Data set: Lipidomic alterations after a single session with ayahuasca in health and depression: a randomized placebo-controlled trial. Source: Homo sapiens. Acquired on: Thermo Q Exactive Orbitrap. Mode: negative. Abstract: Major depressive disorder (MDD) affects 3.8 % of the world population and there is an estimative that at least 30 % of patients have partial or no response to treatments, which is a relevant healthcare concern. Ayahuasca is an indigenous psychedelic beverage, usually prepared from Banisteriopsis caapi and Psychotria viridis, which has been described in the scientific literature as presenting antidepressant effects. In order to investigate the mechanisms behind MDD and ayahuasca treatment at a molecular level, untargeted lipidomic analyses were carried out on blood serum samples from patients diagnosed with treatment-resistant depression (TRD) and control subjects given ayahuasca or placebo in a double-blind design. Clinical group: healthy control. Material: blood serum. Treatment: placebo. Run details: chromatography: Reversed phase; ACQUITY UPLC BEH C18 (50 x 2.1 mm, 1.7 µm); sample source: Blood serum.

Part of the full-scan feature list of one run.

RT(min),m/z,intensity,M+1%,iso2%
13.19,531.3173,2.0e5,-,-
13.19,419.2283,2.0e5,-,-
13.20,615.3235,4.6e5,-,-
13.20,241.0697,3.2e5,-,-
13.20,425.0532,2.5e5,-,-
13.20,258.0233,2.2e5,-,-
13.20,282.9757,2.1e5,-,-
13.21,444.9849,4.2e5,-,-
13.21,414.9232,3.9e5,-,-
13.21,602.9738,3.4e5,-,-
13.21,547.9899,3.2e5,-,-
13.21,416.9203,2.9e5,-,-
13.21,364.9787,2.7e5,-,-
13.21,429.2128,2.7e5,-,-
13.21,127.9966,2.2e5,-,-
13.21,420.9405,2.1e5,-,-
13.21,405.2130,2.1e5,-,-
13.21,197.0438,2.0e5,-,-
13.22,390.0006,4.5e5,-,-
13.22,441.9425,3.5e5,-,-
13.22,431.0300,2.7e5,-,-
13.22,203.0926,2.4e5,-,-
13.22,433.2078,2.4e5,-,-
13.22,229.0716,2.4e5,-,-
13.22,140.9724,2.3e5,-,-
13.22,125.0608,2.1e5,-,-
13.22,225.0381,2.1e5,-,-
13.22,459.2242,1.6e5,-,-
13.24,141.0215,3.7e5,-,-
13.24,193.9620,3.6e5,-,-
13.24,225.9945,3.0e5,-,-
13.24,489.2702,2.6e5,-,-
13.24,522.9682,2.2e5,-,-
13.24,376.1957,2.0e5,-,-
13.24,526.9879,2.0e5,-,-
13.25,303.0398,3.3e5,-,-
13.25,388.0296,3.1e5,-,-
13.25,443.0454,2.7e5,-,-
13.25,543.2839,2.7e5,-,-
13.26,354.0139,3.6e5,-,-
13.26,213.0769,3.6e5,-,-
13.26,709.0215,2.9e5,-,-
13.26,358.9461,2.8e5,-,-
13.26,401.1813,2.6e5,-,-
13.26,242.0281,2.5e5,-,-
13.26,455.0137,2.3e5,-,-
13.26,319.0338,2.2e5,-,-
13.26,247.1184,1.5e5,-,-
13.27,373.0104,4.3e5,-,-
13.27,551.0323,3.5e5,-,-
13.27,250.9815,3.0e5,-,-
13.27,141.0615,2.8e5,-,-
13.27,334.9174,2.6e5,-,-
13.27,257.0519,2.6e5,-,-
13.27,373.2231,2.3e5,-,-
13.27,245.1394,2.3e5,-,-
13.27,506.9548,2.2e5,-,-
13.27,437.0273,1.9e5,-,-
13.28,286.0031,3.3e5,-,-
13.28,208.9347,3.1e5,-,-
13.28,299.1133,2.6e5,-,-
13.28,194.9886,2.6e5,-,-
13.28,418.9683,2.4e5,-,-
13.28,519.2409,2.3e5,-,-
13.30,209.0043,3.8e5,-,-
13.30,314.9277,3.7e5,-,-
13.30,402.0000,3.2e5,-,-
13.30,656.9659,3.0e5,-,-
13.30,169.0170,2.6e5,-,-
13.30,125.0972,2.4e5,-,-
13.30,260.9813,2.2e5,-,-
13.30,529.0380,2.1e5,-,-
13.30,228.2049,2.1e5,-,-
13.30,440.9496,1.8e5,-,-
13.31,440.9646,4.7e5,-,-
13.31,613.0024,3.9e5,-,-
13.31,416.9739,3.8e5,-,-
13.31,169.0506,3.5e5,-,-
13.31,224.0233,3.4e5,-,-
13.31,203.0093,2.9e5,-,-
13.31,550.9204,2.3e5,-,-
13.31,623.9755,2.3e5,-,-
13.31,315.0397,2.1e5,-,-
13.32,546.0182,4.1e5,-,-
13.32,129.9757,3.7e5,-,-
13.32,402.9978,3.2e5,-,-
13.32,199.0611,3.0e5,-,-
13.32,197.9629,2.7e5,-,-
13.32,117.0557,2.6e5,-,-
13.32,345.2283,2.3e5,-,-
13.32,210.9317,2.1e5,-,-
13.32,415.1971,2.1e5,-,-
13.32,467.2860,2.0e5,-,-
13.32,369.9680,1.9e5,-,-
13.32,197.0437,1.7e5,-,-
13.33,516.9349,4.1e5,-,-
13.33,258.9841,4.1e5,-,-
13.33,385.0021,3.6e5,-,-
13.33,183.0330,3.4e5,-,-
13.33,389.0765,3.3e5,-,-
